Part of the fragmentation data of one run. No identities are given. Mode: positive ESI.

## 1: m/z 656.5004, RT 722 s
m/e | height
111.0860 | 23
125.0707 | 18
158.9889 | 20
179.0643 | 18
207.0614 | 28
225.0744 | 100
263.2314 | 20
319.1878 | 19
367.1847 | 19
613.5866 | 18

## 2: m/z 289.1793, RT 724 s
m/e | height
103.0571 | 18
124.0892 | 19
133.0506 | 18
146.0587 | 43
147.0668 | 37
175.0607 | 100
186.0540 | 25
188.0701 | 52
189.0751 | 23
287.1840 | 25

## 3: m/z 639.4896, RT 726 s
m/e | height
151.0727 | 25
179.0687 | 19
182.1621 | 16
197.0791 | 23
198.0805 | 22
207.0666 | 32
225.0739 | 100
349.2352 | 17
637.4624 | 21
639.4911 | 19

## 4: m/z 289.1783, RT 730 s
m/e | height
109.0754 | 13
124.0842 | 20
147.0658 | 34
175.0622 | 100
176.0662 | 24
183.0860 | 12
186.0568 | 18
188.0694 | 28
189.0747 | 18
190.1159 | 11

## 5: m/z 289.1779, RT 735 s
m/e | height
106.0862 | 16
146.0562 | 24
147.0666 | 46
162.0546 | 16
175.0613 | 100
176.0707 | 37
177.0690 | 16
187.0592 | 17
188.0696 | 24
203.0888 | 17

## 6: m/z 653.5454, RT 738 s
m/e | height
162.0591 | 11
163.1109 | 13
192.1368 | 18
207.0645 | 34
225.0740 | 100
226.0804 | 14
264.1235 | 57
337.1984 | 12
355.2071 | 11
551.3391 | 10

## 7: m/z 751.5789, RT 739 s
m/e | height
274.1396 | 10
302.1358 | 20
320.1503 | 100
321.1547 | 11
322.1515 | 9
338.1523 | 18
450.2817 | 9
562.4226 | 11
748.5281 | 13
749.5392 | 14

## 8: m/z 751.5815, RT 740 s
m/e | height
228.1378 | 9
256.1301 | 10
274.1448 | 14
302.1379 | 17
320.1496 | 100
321.1502 | 9
338.1567 | 8
689.5184 | 8
748.5337 | 10
749.5409 | 11

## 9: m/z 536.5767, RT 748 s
m/e | height
232.1414 | 6
237.1840 | 7
254.1809 | 6
254.2728 | 9
284.2893 | 8
291.8137 | 6
426.7933 | 6
447.2537 | 6
534.0716 | 6
536.5752 | 100

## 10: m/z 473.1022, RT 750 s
m/e | height
116.0521 | 20
124.0859 | 11
172.1124 | 100
431.4221 | 13
470.3748 | 14
471.1061 | 32
471.3360 | 35
471.3827 | 29
471.4169 | 16
473.0973 | 18

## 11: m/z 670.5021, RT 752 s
m/e | height
170.0973 | 12
247.0939 | 13
265.1639 | 12
371.1632 | 13
376.7424 | 11
558.3839 | 21
559.3690 | 13
559.4117 | 12
667.5184 | 16
670.4991 | 100

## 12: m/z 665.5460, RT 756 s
m/e | height
174.1244 | 15
204.1367 | 33
266.1320 | 13
276.1198 | 100
277.1236 | 29
294.1324 | 18
341.3064 | 14
551.3060 | 13
630.6110 | 13
663.4702 | 13

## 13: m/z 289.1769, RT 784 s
m/e | height
121.0902 | 10
124.0833 | 25
128.0630 | 12
146.0590 | 25
148.0705 | 16
149.0920 | 12
175.0617 | 100
176.0659 | 23
187.0568 | 16
188.0701 | 30

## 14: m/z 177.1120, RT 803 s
m/e | height
94.8971 | 29
110.0286 | 20
118.9179 | 23
134.0617 | 15
136.9299 | 14
147.0821 | 22
148.0852 | 100
149.0844 | 15
154.9053 | 15
175.0985 | 15

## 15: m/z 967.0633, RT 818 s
m/e | height
264.8692 | 14
300.0507 | 14
387.3096 | 20
414.3679 | 15
441.1252 | 14
824.2104 | 17
917.9564 | 16
922.0087 | 100
922.9984 | 17
956.2473 | 17

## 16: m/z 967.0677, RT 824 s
m/e | height
159.1043 | 15
235.1126 | 13
252.0269 | 13
291.9594 | 13
297.1209 | 13
297.9198 | 12
820.6535 | 13
881.9469 | 13
922.0016 | 100
923.0080 | 65

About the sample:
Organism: Pseudomonas aeruginosa
Acquired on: maXis
Run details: strain: PA14; treatment: no bicarbonate (control)
Study: Bicarbonate and Pseudomonas 3D
Accession: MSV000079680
